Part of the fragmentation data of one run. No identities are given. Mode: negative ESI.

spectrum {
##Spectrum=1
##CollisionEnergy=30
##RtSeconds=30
|peak_mz|Relative|
|:---|:---|
|59.015|100|
|91.052|9|
|92.929|17|
|92.952|9|
|94.943|9|
|102.959|17|
|108.893|13|
|110.904|22|
|116.927|13|
|116.975|22|
|118.917|48|
|120.930|9|
|125.867|9|
|127.004|9|
|132.937|9|
|134.948|9|
|141.014|33|
|156.995|25|
|168.846|17|
|173.020|13|
|217.002|39|
|375.002|13|
}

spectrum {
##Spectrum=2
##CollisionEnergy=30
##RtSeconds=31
|peak_mz|Relative|
|:---|:---|
|59.014|100|
|60.014|11|
|92.932|28|
|94.934|11|
|102.920|22|
|104.949|11|
|108.904|22|
|116.969|28|
|118.919|28|
|134.937|11|
|141.013|33|
|142.973|39|
|156.993|17|
|159.001|11|
|168.834|11|
|172.836|28|
|173.007|11|
|174.005|11|
|192.948|11|
|194.921|11|
|217.011|60|
|220.051|11|
}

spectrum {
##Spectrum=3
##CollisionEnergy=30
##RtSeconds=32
|peak_mz|Relative|
|:---|:---|
|59.016|100|
|71.027|13|
|92.936|27|
|94.928|47|
|96.974|13|
|102.954|20|
|108.898|13|
|110.907|40|
|116.934|20|
|116.982|27|
|118.896|13|
|118.930|20|
|126.990|13|
|132.956|13|
|134.952|13|
|141.020|73|
|156.986|47|
|173.020|20|
|174.994|20|
|192.958|27|
|202.988|27|
|217.009|67|
}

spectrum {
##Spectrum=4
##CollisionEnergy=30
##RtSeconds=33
|peak_mz|Relative|
|:---|:---|
|59.015|23|
|116.976|7|
|127.001|17|
|131.084|14|
|132.946|5|
|141.017|100|
|142.021|5|
|142.977|9|
|145.100|14|
|156.990|32|
|158.990|4|
|173.106|12|
|223.019|11|
|227.105|5|
|238.994|7|
|255.098|4|
|305.023|9|
|320.998|11|
|336.972|11|
|403.005|4|
|404.962|4|
|434.949|5|
}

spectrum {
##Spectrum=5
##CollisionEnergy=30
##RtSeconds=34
|peak_mz|Relative|
|:---|:---|
|59.016|14|
|116.972|7|
|127.001|9|
|131.082|15|
|141.017|100|
|142.022|4|
|142.971|4|
|145.099|9|
|156.991|27|
|173.103|15|
|223.019|14|
|227.104|5|
|238.992|9|
|255.103|5|
|305.025|9|
|306.976|4|
|320.996|10|
|336.972|9|
|402.999|4|
|418.972|7|
|434.945|6|
|500.984|4|
}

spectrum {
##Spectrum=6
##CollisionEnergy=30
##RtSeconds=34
|peak_mz|Relative|
|:---|:---|
|59.016|16|
|116.973|5|
|127.000|12|
|131.083|24|
|141.017|100|
|142.021|6|
|142.975|5|
|145.099|11|
|156.991|31|
|173.105|23|
|223.019|14|
|227.100|5|
|238.993|10|
|255.109|12|
|271.080|6|
|305.022|4|
|320.997|10|
|336.972|13|
|403.001|7|
|418.973|8|
|434.953|6|
|516.955|4|
}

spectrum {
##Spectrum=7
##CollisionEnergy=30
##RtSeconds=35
|peak_mz|Relative|
|:---|:---|
|59.016|17|
|116.973|6|
|127.001|14|
|131.082|24|
|141.017|100|
|142.021|5|
|142.975|6|
|145.099|9|
|156.990|28|
|173.105|28|
|201.025|8|
|223.019|11|
|227.106|5|
|238.997|11|
|255.106|14|
|271.085|6|
|305.019|8|
|320.997|11|
|336.976|11|
|402.995|4|
|418.972|9|
|434.944|8|
}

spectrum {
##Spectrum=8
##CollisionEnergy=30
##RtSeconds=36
|peak_mz|Relative|
|:---|:---|
|59.016|18|
|116.973|6|
|127.002|13|
|131.082|32|
|141.017|100|
|142.021|5|
|142.976|6|
|145.099|13|
|154.062|22|
|156.989|35|
|173.105|31|
|201.025|12|
|223.019|12|
|227.099|5|
|238.995|10|
|255.106|12|
|305.022|8|
|320.995|10|
|336.973|11|
|403.004|6|
|418.973|7|
|434.948|6|
}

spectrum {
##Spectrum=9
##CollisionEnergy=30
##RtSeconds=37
|peak_mz|Relative|
|:---|:---|
|59.016|22|
|93.048|7|
|127.000|14|
|131.082|36|
|137.036|7|
|141.017|100|
|145.100|11|
|154.061|56|
|156.991|34|
|173.106|32|
|192.018|7|
|201.027|12|
|223.019|10|
|227.104|8|
|236.065|10|
|238.994|10|
|255.105|15|
|258.051|7|
|274.024|7|
|305.027|7|
|320.997|10|
|336.971|9|
}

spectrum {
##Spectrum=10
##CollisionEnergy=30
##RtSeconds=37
|peak_mz|Relative|
|:---|:---|
|59.017|20|
|93.045|18|
|127.001|11|
|131.081|42|
|137.035|12|
|141.017|81|
|145.097|11|
|154.062|100|
|155.066|10|
|156.991|24|
|173.107|34|
|176.043|15|
|192.020|13|
|201.027|15|
|223.021|9|
|236.057|21|
|238.994|7|
|255.109|17|
|258.051|7|
|274.017|12|
|336.968|7|
|356.029|6|
}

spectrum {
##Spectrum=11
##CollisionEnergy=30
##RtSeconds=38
|peak_mz|Relative|
|:---|:---|
|59.015|16|
|93.047|17|
|110.072|6|
|127.000|8|
|131.084|33|
|137.035|13|
|141.016|44|
|145.096|13|
|154.062|100|
|155.065|7|
|156.989|14|
|173.105|29|
|176.043|13|
|192.018|9|
|201.026|25|
|236.052|22|
|237.053|4|
|238.059|5|
|255.105|12|
|258.055|5|
|274.020|7|
|283.028|6|
}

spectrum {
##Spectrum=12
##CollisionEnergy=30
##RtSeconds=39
|peak_mz|Relative|
|:---|:---|
|59.017|14|
|93.048|16|
|110.073|7|
|131.083|26|
|137.036|15|
|141.019|28|
|145.099|6|
|154.063|100|
|155.066|11|
|156.990|7|
|173.106|14|
|176.044|12|
|192.017|9|
|201.025|30|
|202.026|6|
|203.024|5|
|236.057|34|
|237.057|6|
|238.049|7|
|255.102|7|
|283.034|5|
|331.108|8|
}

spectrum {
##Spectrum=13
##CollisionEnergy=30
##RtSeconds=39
|peak_mz|Relative|
|:---|:---|
|59.016|10|
|93.046|21|
|110.073|9|
|131.081|24|
|136.053|5|
|137.037|12|
|141.016|14|
|145.102|6|
|154.063|100|
|155.064|8|
|156.991|6|
|173.105|11|
|176.044|7|
|192.018|7|
|201.029|23|
|202.030|5|
|236.055|32|
|237.055|5|
|238.053|6|
|255.096|5|
|331.110|9|
|369.064|8|
}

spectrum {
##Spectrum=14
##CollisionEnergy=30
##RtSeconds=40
|peak_mz|Relative|
|:---|:---|
|59.014|11|
|81.044|4|
|93.047|24|
|110.072|11|
|131.085|14|
|137.035|15|
|141.019|9|
|145.099|4|
|154.062|100|
|155.062|10|
|173.107|10|
|176.041|6|
|192.018|5|
|201.026|18|
|202.028|5|
|212.016|4|
|236.055|22|
|237.058|4|
|238.057|5|
|331.108|10|
|347.087|5|
|369.061|5|
}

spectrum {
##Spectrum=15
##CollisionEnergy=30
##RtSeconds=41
|peak_mz|Relative|
|:---|:---|
|59.015|13|
|72.013|4|
|80.039|5|
|81.046|6|
|93.046|22|
|108.059|4|
|110.073|21|
|131.081|15|
|137.037|13|
|141.018|5|
|154.062|100|
|155.065|12|
|173.105|10|
|192.015|5|
|201.025|19|
|212.013|7|
|222.045|4|
|236.056|18|
|237.051|7|
|331.114|10|
|347.084|4|
|369.064|5|
}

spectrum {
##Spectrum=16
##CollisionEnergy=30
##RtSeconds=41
|peak_mz|Relative|
|:---|:---|
|59.016|10|
|80.039|5|
|81.046|8|
|93.046|28|
|110.071|34|
|111.075|5|
|131.082|19|
|136.047|7|
|137.036|13|
|141.018|5|
|154.062|100|
|155.064|10|
|173.102|6|
|176.036|4|
|201.027|18|
|212.020|7|
|217.004|5|
|236.054|19|
|237.056|5|
|252.037|4|
|331.099|9|
|369.053|5|
}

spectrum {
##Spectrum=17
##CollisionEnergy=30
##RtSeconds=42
|peak_mz|Relative|
|:---|:---|
|59.015|15|
|80.041|6|
|81.048|11|
|93.047|29|
|110.073|51|
|131.082|19|
|136.053|7|
|137.034|16|
|154.062|100|
|155.061|7|
|156.993|4|
|173.107|5|
|176.044|4|
|192.023|5|
|201.023|15|
|212.013|9|
|214.010|4|
|222.034|4|
|236.056|19|
|238.061|5|
|331.108|12|
|369.062|5|
}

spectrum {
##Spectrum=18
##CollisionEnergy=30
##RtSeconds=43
|peak_mz|Relative|
|:---|:---|
|59.017|16|
|80.040|5|
|81.047|11|
|88.038|6|
|93.046|25|
|110.072|56|
|111.072|4|
|131.084|18|
|137.039|24|
|141.012|5|
|152.082|6|
|154.062|100|
|155.067|8|
|173.101|7|
|201.025|14|
|202.029|5|
|212.011|9|
|217.005|5|
|236.057|12|
|238.060|5|
|297.067|7|
|331.112|5|
}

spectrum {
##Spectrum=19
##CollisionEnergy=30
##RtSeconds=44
|peak_mz|Relative|
|:---|:---|
|59.014|17|
|74.027|20|
|78.961|10|
|79.960|12|
|80.040|6|
|81.047|12|
|88.040|25|
|93.045|31|
|104.039|24|
|110.070|72|
|111.081|7|
|124.009|26|
|131.081|10|
|137.036|19|
|140.010|11|
|152.078|8|
|154.063|100|
|155.067|11|
|201.027|15|
|212.004|9|
|214.046|19|
|297.065|8|
}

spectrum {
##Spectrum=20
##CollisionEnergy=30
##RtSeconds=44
|peak_mz|Relative|
|:---|:---|
|59.012|6|
|74.026|9|
|78.961|14|
|79.958|24|
|81.041|3|
|88.042|16|
|93.048|11|
|104.036|17|
|110.073|19|
|124.008|100|
|125.009|7|
|126.001|4|
|127.051|6|
|137.040|4|
|140.012|21|
|145.059|10|
|152.995|6|
|154.062|27|
|155.057|3|
|214.051|19|
|286.977|7|
|302.069|3|
}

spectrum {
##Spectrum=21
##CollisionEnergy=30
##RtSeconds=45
|peak_mz|Relative|
|:---|:---|
|71.014|4|
|74.026|5|
|78.959|12|
|79.958|21|
|88.041|6|
|104.035|7|
|110.074|4|
|124.007|100|
|125.008|4|
|126.004|6|
|127.053|6|
|140.011|13|
|145.062|12|
|154.067|5|
|214.048|17|
|215.035|4|
|242.082|3|
|249.021|10|
|286.975|9|
}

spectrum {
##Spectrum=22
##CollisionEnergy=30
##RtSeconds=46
|peak_mz|Relative|
|:---|:---|
|59.016|5|
|71.015|10|
|78.959|8|
|79.958|18|
|88.041|8|
|89.024|6|
|101.025|6|
|104.035|8|
|113.028|4|
|124.007|100|
|125.013|4|
|126.004|4|
|127.055|5|
|140.011|11|
|145.063|15|
|152.999|3|
|154.067|4|
|214.049|16|
|215.034|5|
|249.023|8|
|286.978|5|
|304.071|8|
}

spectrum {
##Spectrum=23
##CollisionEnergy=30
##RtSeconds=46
|peak_mz|Relative|
|:---|:---|
|59.017|10|
|71.014|17|
|74.027|5|
|78.960|6|
|79.958|15|
|88.042|9|
|89.025|8|
|101.024|10|
|104.035|8|
|113.026|6|
|118.050|4|
|124.007|100|
|125.010|5|
|126.005|4|
|127.051|5|
|140.013|7|
|145.061|20|
|214.049|18|
|215.034|7|
|249.021|6|
|286.976|4|
|304.073|8|
}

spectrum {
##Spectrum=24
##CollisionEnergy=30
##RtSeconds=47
|peak_mz|Relative|
|:---|:---|
|59.016|13|
|71.015|23|
|78.959|8|
|79.957|15|
|85.030|5|
|88.041|12|
|89.026|13|
|101.025|13|
|104.034|8|
|113.025|7|
|118.051|6|
|124.008|100|
|125.012|5|
|126.005|7|
|127.051|7|
|140.010|8|
|145.061|23|
|164.040|4|
|214.049|18|
|215.035|9|
|249.025|6|
|304.074|13|
}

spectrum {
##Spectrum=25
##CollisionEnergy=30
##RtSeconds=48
|peak_mz|Relative|
|:---|:---|
|59.016|14|
|71.015|28|
|78.961|8|
|79.958|12|
|85.032|6|
|88.042|10|
|89.024|16|
|101.024|14|
|104.037|8|
|113.027|10|
|118.051|6|
|119.036|4|
|124.007|100|
|127.051|7|
|140.013|8|
|145.062|26|
|164.038|20|
|214.049|18|
|215.033|8|
|304.070|15|
|325.122|5|
|376.100|14|
}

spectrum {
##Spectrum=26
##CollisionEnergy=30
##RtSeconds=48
|peak_mz|Relative|
|:---|:---|
|59.016|17|
|71.015|27|
|78.959|10|
|79.959|10|
|85.030|7|
|88.042|9|
|89.024|17|
|101.025|16|
|104.033|5|
|113.024|10|
|118.049|5|
|124.007|67|
|140.010|13|
|145.062|16|
|164.040|29|
|214.049|16|
|215.036|8|
|304.073|7|
|315.051|16|
|376.103|100|
|377.105|14|
|378.114|5|
}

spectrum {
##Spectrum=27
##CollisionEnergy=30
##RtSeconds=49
|peak_mz|Relative|
|:---|:---|
|59.016|6|
|71.015|10|
|78.958|6|
|89.025|5|
|101.025|6|
|113.023|4|
|124.007|20|
|140.013|8|
|145.063|4|
|157.037|3|
|161.043|4|
|164.038|10|
|214.049|5|
|221.066|3|
|315.049|11|
|376.102|100|
|377.108|18|
|378.109|4|
|466.120|3|
|718.215|5|
|753.204|7|
}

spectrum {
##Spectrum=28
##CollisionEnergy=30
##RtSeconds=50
|peak_mz|Relative|
|:---|:---|
|71.015|6|
|78.961|5|
|89.027|4|
|101.024|7|
|124.006|9|
|140.013|6|
|161.043|6|
|164.039|4|
|221.066|4|
|315.049|10|
|376.101|100|
|377.104|17|
|378.107|4|
|718.216|10|
|753.210|6|
}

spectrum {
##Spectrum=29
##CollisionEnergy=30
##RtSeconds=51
|peak_mz|Relative|
|:---|:---|
|71.015|5|
|78.962|4|
|89.026|4|
|101.025|8|
|114.056|4|
|124.008|5|
|140.011|5|
|161.046|9|
|164.039|4|
|179.057|5|
|221.066|6|
|315.048|10|
|376.102|100|
|377.101|18|
|378.110|4|
|379.087|3|
|718.212|13|
|719.216|4|
|753.211|7|
}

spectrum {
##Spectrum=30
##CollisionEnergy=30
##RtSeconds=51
|peak_mz|Relative|
|:---|:---|
|71.014|7|
|73.031|3|
|78.961|4|
|89.024|5|
|97.028|3|
|101.025|10|
|113.024|3|
|114.056|8|
|124.008|6|
|140.011|4|
|161.045|14|
|164.036|3|
|179.056|7|
|221.065|8|
|315.048|9|
|376.101|100|
|377.099|21|
|378.099|4|
|379.091|4|
|718.218|13|
|719.222|4|
|753.215|5|
}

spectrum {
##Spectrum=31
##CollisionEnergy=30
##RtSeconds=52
|peak_mz|Relative|
|:---|:---|
|71.016|5|
|73.031|3|
|78.961|8|
|89.025|5|
|97.026|5|
|101.023|11|
|113.022|4|
|114.056|20|
|124.009|5|
|140.012|7|
|143.033|4|
|161.045|19|
|164.037|4|
|179.055|9|
|221.067|9|
|315.048|10|
|341.110|8|
|376.102|100|
|377.097|24|
|378.106|5|
|379.093|4|
|718.203|8|
}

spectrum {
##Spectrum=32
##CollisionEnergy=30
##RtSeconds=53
|peak_mz|Relative|
|:---|:---|
|71.015|7|
|78.959|24|
|101.024|14|
|114.056|25|
|140.011|20|
|143.035|6|
|161.045|47|
|168.045|9|
|179.058|20|
|221.062|12|
|281.086|8|
|315.050|7|
|341.108|21|
|376.102|100|
|377.099|24|
|383.121|11|
|482.130|10|
|503.163|11|
|539.138|9|
|644.180|17|
|665.212|7|
|806.227|6|
}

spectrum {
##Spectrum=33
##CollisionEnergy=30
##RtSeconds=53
|peak_mz|Relative|
|:---|:---|
|78.961|44|
|101.025|17|
|114.054|13|
|140.012|48|
|161.045|100|
|168.044|16|
|179.055|33|
|221.068|13|
|281.090|13|
|341.109|50|
|376.100|78|
|377.094|16|
|383.120|29|
|425.134|14|
|482.127|19|
|503.159|23|
|539.139|22|
|644.181|100|
|645.182|26|
|665.208|13|
|806.237|41|
|807.241|12|
}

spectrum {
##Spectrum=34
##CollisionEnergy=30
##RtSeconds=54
|peak_mz|Relative|
|:---|:---|
|78.960|55|
|101.026|18|
|140.013|49|
|161.044|100|
|179.055|36|
|221.065|13|
|281.089|16|
|341.111|52|
|376.101|46|
|377.096|13|
|383.123|32|
|425.129|15|
|443.143|13|
|503.156|21|
|539.137|31|
|545.182|17|
|644.182|95|
|645.183|19|
|665.213|16|
|701.186|13|
|806.230|52|
|807.230|16|
}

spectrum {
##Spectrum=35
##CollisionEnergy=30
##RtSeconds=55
|peak_mz|Relative|
|:---|:---|
|78.960|52|
|101.026|17|
|140.012|43|
|161.045|100|
|179.055|30|
|221.069|14|
|281.087|16|
|341.110|42|
|376.101|41|
|377.094|12|
|383.121|31|
|425.130|18|
|503.160|24|
|539.140|37|
|541.135|14|
|545.170|23|
|644.177|51|
|645.189|14|
|665.217|14|
|701.195|17|
|806.235|41|
|807.247|12|
}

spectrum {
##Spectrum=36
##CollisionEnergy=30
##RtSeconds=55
|peak_mz|Relative|
|:---|:---|
|78.961|66|
|101.025|18|
|114.055|13|
|140.013|34|
|161.044|100|
|168.046|12|
|179.056|37|
|221.064|16|
|341.110|43|
|376.103|55|
|377.095|19|
|383.115|30|
|425.131|15|
|503.163|17|
|539.137|35|
|541.143|15|
|545.167|21|
|644.184|24|
|665.215|13|
|701.189|25|
|703.185|12|
|806.228|21|
}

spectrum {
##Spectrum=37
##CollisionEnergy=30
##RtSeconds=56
|peak_mz|Relative|
|:---|:---|
|59.014|19|
|78.959|100|
|101.026|21|
|114.059|14|
|140.012|70|
|161.044|97|
|168.045|23|
|179.058|31|
|221.073|13|
|281.087|23|
|341.112|38|
|376.098|80|
|377.093|34|
|383.116|25|
|425.136|12|
|443.158|11|
|539.130|35|
|541.133|13|
|545.167|23|
|644.186|14|
|701.193|25|
|806.240|13|
}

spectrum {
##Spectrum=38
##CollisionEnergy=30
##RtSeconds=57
|peak_mz|Relative|
|:---|:---|
|59.015|19|
|78.961|100|
|97.034|8|
|101.023|14|
|113.023|7|
|114.055|12|
|116.075|8|
|140.014|48|
|161.045|53|
|168.043|17|
|179.058|17|
|341.114|24|
|376.105|65|
|377.093|25|
|383.122|17|
|425.130|8|
|503.171|7|
|539.152|18|
|541.152|8|
|545.180|13|
|587.186|8|
|703.158|8|
}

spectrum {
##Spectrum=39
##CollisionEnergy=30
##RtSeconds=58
|peak_mz|Relative|
|:---|:---|
|59.016|23|
|78.960|100|
|101.025|11|
|114.062|17|
|116.074|27|
|140.013|38|
|156.990|12|
|161.045|49|
|168.043|23|
|179.055|16|
|215.031|11|
|221.066|17|
|263.077|9|
|281.084|10|
|315.042|11|
|341.122|13|
|376.103|69|
|377.103|23|
|383.113|16|
|503.175|11|
|539.143|17|
|701.191|14|
}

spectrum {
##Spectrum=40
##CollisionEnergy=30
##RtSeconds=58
|peak_mz|Relative|
|:---|:---|
|59.017|25|
|71.015|9|
|78.960|100|
|101.019|9|
|114.048|12|
|116.072|15|
|140.009|38|
|141.012|7|
|154.062|7|
|156.993|7|
|161.046|38|
|168.045|20|
|179.060|11|
|221.065|12|
|341.102|21|
|376.105|45|
|377.097|17|
|383.115|9|
|539.152|11|
|541.118|9|
|545.173|8|
|701.201|12|
}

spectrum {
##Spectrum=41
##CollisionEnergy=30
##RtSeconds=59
|peak_mz|Relative|
|:---|:---|
|59.014|29|
|78.958|100|
|99.008|7|
|101.025|11|
|116.075|12|
|122.990|10|
|140.012|38|
|141.018|10|
|161.047|31|
|168.048|20|
|179.059|12|
|213.943|6|
|217.018|11|
|221.071|6|
|281.091|6|
|341.111|14|
|376.097|45|
|377.099|16|
|383.119|14|
|503.154|8|
|539.162|14|
|701.200|16|
}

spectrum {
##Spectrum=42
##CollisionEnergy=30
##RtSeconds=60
|peak_mz|Relative|
|:---|:---|
|59.014|32|
|71.014|10|
|78.959|100|
|101.023|13|
|110.898|11|
|112.990|13|
|114.058|10|
|116.074|23|
|140.016|41|
|141.019|10|
|156.990|19|
|161.051|43|
|168.044|26|
|179.054|11|
|215.117|11|
|217.021|16|
|221.068|10|
|341.116|12|
|376.105|46|
|377.088|14|
|383.126|16|
|425.139|11|
}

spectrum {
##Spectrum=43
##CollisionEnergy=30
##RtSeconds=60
|peak_mz|Relative|
|:---|:---|
|59.018|31|
|78.962|100|
|101.028|9|
|116.074|15|
|131.088|10|
|140.011|28|
|141.019|9|
|156.993|13|
|161.042|44|
|168.039|19|
|173.103|9|
|179.059|9|
|201.034|10|
|215.033|11|
|215.116|10|
|217.019|18|
|281.099|10|
|376.098|32|
|377.089|9|
|425.143|8|
|539.124|9|
|701.209|10|
}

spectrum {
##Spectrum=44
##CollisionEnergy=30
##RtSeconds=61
|peak_mz|Relative|
|:---|:---|
|59.017|49|
|71.013|17|
|78.958|100|
|92.927|9|
|101.025|17|
|110.891|13|
|114.064|12|
|116.072|11|
|131.079|48|
|140.015|35|
|141.019|15|
|156.993|16|
|161.045|44|
|168.041|28|
|173.095|20|
|179.053|11|
|215.027|11|
|215.115|18|
|341.114|15|
|376.096|22|
|665.221|11|
|701.202|13|
}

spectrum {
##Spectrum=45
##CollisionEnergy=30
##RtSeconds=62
|peak_mz|Relative|
|:---|:---|
|59.015|42|
|71.014|8|
|78.961|100|
|101.021|8|
|108.907|15|
|113.034|9|
|116.072|12|
|122.984|8|
|124.003|8|
|131.036|8|
|131.085|35|
|140.013|30|
|143.033|11|
|156.986|27|
|161.045|51|
|168.048|29|
|173.101|48|
|179.057|15|
|215.117|65|
|217.009|21|
|341.122|19|
|376.098|46|
}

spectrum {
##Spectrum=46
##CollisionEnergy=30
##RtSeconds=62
|peak_mz|Relative|
|:---|:---|
|59.013|32|
|78.961|100|
|108.898|10|
|114.056|12|
|116.072|14|
|116.970|10|
|129.107|20|
|131.084|52|
|140.010|44|
|141.025|14|
|154.058|10|
|156.987|22|
|161.044|29|
|168.045|20|
|173.097|36|
|201.029|12|
|215.122|50|
|217.014|16|
|281.093|10|
|376.100|28|
|383.123|16|
|701.208|14|
}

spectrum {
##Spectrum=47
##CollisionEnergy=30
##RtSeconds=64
|peak_mz|Relative|
|:---|:---|
|59.014|37|
|78.959|100|
|101.028|9|
|108.904|15|
|122.984|16|
|131.083|44|
|140.013|27|
|141.016|30|
|156.988|15|
|161.041|26|
|168.049|24|
|173.096|35|
|179.059|12|
|215.032|12|
|215.112|49|
|217.016|17|
|341.100|12|
|376.103|28|
|383.123|13|
|503.163|19|
|701.186|23|
|703.184|12|
}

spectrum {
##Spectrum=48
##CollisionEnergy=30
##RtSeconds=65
|peak_mz|Relative|
|:---|:---|
|59.018|58|
|71.017|9|
|78.963|100|
|108.904|11|
|110.897|9|
|112.100|9|
|118.920|12|
|126.994|9|
|131.084|34|
|140.014|41|
|141.012|18|
|161.046|29|
|168.050|27|
|173.106|31|
|179.053|16|
|201.040|9|
|215.116|69|
|217.009|23|
|341.114|25|
|376.103|24|
|383.122|11|
|545.180|13|
}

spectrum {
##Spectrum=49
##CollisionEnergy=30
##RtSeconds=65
|peak_mz|Relative|
|:---|:---|
|59.018|44|
|78.959|100|
|92.924|12|
|101.018|11|
|108.904|18|
|110.905|15|
|131.083|32|
|140.009|37|
|141.018|12|
|156.994|17|
|161.042|27|
|168.040|17|
|173.097|41|
|215.043|16|
|215.119|45|
|218.047|10|
|341.106|22|
|376.112|17|
|503.162|13|
|545.165|15|
|701.155|10|
|703.190|10|
}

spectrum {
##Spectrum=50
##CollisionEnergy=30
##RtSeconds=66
|peak_mz|Relative|
|:---|:---|
|59.017|39|
|78.960|100|
|89.026|12|
|110.905|12|
|129.102|18|
|131.079|63|
|140.004|27|
|141.016|17|
|156.982|24|
|161.045|22|
|168.043|15|
|173.018|12|
|173.097|37|
|179.048|22|
|201.033|10|
|215.111|56|
|216.992|12|
|289.049|11|
|341.100|17|
|376.099|15|
|383.108|11|
|503.166|17|
}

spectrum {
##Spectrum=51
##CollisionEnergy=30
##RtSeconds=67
|peak_mz|Relative|
|:---|:---|
|59.016|45|
|78.959|100|
|88.042|7|
|108.904|10|
|111.017|9|
|114.057|9|
|118.930|16|
|129.106|15|
|131.085|49|
|132.951|11|
|140.010|36|
|161.044|24|
|168.042|17|
|173.099|69|
|174.105|13|
|201.009|9|
|215.113|76|
|216.131|11|
|216.994|20|
|341.117|20|
|376.105|11|
|545.174|9|
}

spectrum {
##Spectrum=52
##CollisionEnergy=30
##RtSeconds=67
|peak_mz|Relative|
|:---|:---|
|59.013|41|
|73.042|9|
|78.960|100|
|101.024|9|
|108.902|11|
|110.909|12|
|111.025|16|
|118.925|11|
|131.086|59|
|140.009|16|
|141.009|11|
|161.044|20|
|168.043|17|
|173.100|72|
|194.045|15|
|215.119|93|
|216.127|16|
|217.012|23|
|289.045|14|
|376.108|18|
|377.079|11|
|383.122|11|
}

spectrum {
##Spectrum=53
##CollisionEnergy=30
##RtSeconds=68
|peak_mz|Relative|
|:---|:---|
|59.015|90|
|78.959|100|
|94.923|16|
|96.963|15|
|108.909|19|
|110.899|13|
|116.930|13|
|118.923|16|
|129.102|16|
|131.083|35|
|140.010|23|
|141.013|19|
|142.969|16|
|148.046|32|
|156.993|32|
|161.051|32|
|168.050|29|
|170.839|13|
|173.103|29|
|179.039|16|
|215.115|61|
|376.092|15|
}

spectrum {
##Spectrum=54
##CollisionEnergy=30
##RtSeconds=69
|peak_mz|Relative|
|:---|:---|
|59.016|57|
|78.960|100|
|92.927|11|
|99.913|9|
|108.904|13|
|110.899|17|
|114.058|9|
|118.976|14|
|122.983|11|
|140.019|14|
|142.977|17|
|148.040|23|
|154.065|22|
|156.991|23|
|160.838|14|
|161.055|14|
|168.035|11|
|173.094|17|
|215.106|31|
|217.016|21|
|376.096|17|
|377.095|10|
}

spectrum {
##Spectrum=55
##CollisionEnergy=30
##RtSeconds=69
|peak_mz|Relative|
|:---|:---|
|59.015|50|
|78.960|100|
|92.922|13|
|94.930|10|
|108.904|19|
|110.895|10|
|131.086|22|
|140.013|29|
|141.020|14|
|142.974|14|
|148.038|29|
|156.987|19|
|160.848|10|
|161.041|14|
|168.040|10|
|173.092|12|
|174.993|10|
|201.027|10|
|217.010|29|
|218.016|10|
|341.105|14|
|377.098|10|
}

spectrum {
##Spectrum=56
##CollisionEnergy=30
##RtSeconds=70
|peak_mz|Relative|
|:---|:---|
|59.015|84|
|78.961|100|
|108.910|24|
|110.907|23|
|116.936|9|
|116.982|16|
|118.926|22|
|126.999|19|
|131.091|9|
|140.009|28|
|141.022|20|
|148.037|16|
|156.985|22|
|161.052|9|
|168.051|28|
|170.833|9|
|173.011|12|
|173.097|16|
|215.038|9|
|217.003|29|
|218.038|12|
|376.105|12|
}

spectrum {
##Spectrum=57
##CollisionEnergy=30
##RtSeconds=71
|peak_mz|Relative|
|:---|:---|
|59.015|47|
|71.011|9|
|78.961|100|
|89.024|9|
|92.929|24|
|101.025|21|
|102.962|9|
|108.899|18|
|110.901|15|
|118.918|12|
|131.083|12|
|132.946|21|
|140.015|31|
|141.020|18|
|142.972|15|
|148.040|15|
|156.994|22|
|168.040|18|
|173.017|9|
|201.017|9|
|217.011|33|
|376.102|32|
}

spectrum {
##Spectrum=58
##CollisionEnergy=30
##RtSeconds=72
|peak_mz|Relative|
|:---|:---|
|59.016|73|
|71.012|9|
|78.960|100|
|92.933|12|
|96.971|18|
|102.946|12|
|108.898|12|
|110.894|9|
|116.926|9|
|116.973|9|
|118.918|18|
|127.008|9|
|131.079|12|
|140.010|30|
|141.017|30|
|148.040|9|
|156.989|9|
|161.034|9|
|162.846|9|
|201.022|12|
|217.007|18|
|376.096|24|
}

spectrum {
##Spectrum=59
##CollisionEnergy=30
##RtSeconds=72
|peak_mz|Relative|
|:---|:---|
|59.015|47|
|70.957|9|
|78.960|100|
|86.056|9|
|92.925|12|
|94.926|9|
|102.954|9|
|108.898|22|
|116.970|9|
|118.918|16|
|127.007|12|
|132.952|12|
|140.014|36|
|141.019|38|
|142.970|16|
|156.993|19|
|161.041|12|
|162.837|19|
|168.040|19|
|215.117|15|
|217.004|38|
|376.103|16|
}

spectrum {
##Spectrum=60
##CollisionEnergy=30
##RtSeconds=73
|peak_mz|Relative|
|:---|:---|
|59.015|91|
|71.013|10|
|78.957|100|
|92.927|13|
|94.934|13|
|96.925|10|
|99.924|10|
|102.953|10|
|108.896|16|
|118.923|30|
|124.007|13|
|132.950|20|
|140.017|23|
|141.017|13|
|148.042|10|
|157.000|13|
|161.040|20|
|168.039|14|
|173.019|13|
|202.992|16|
|217.002|17|
|376.095|13|
}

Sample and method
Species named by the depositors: Drosophila melanogaster
MS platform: Waters Xevo QTofMS
Sample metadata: sex: male; organism: Drosophila melanogaster; age: 7 days; genotype: lipt2-/; straine: w1118
Data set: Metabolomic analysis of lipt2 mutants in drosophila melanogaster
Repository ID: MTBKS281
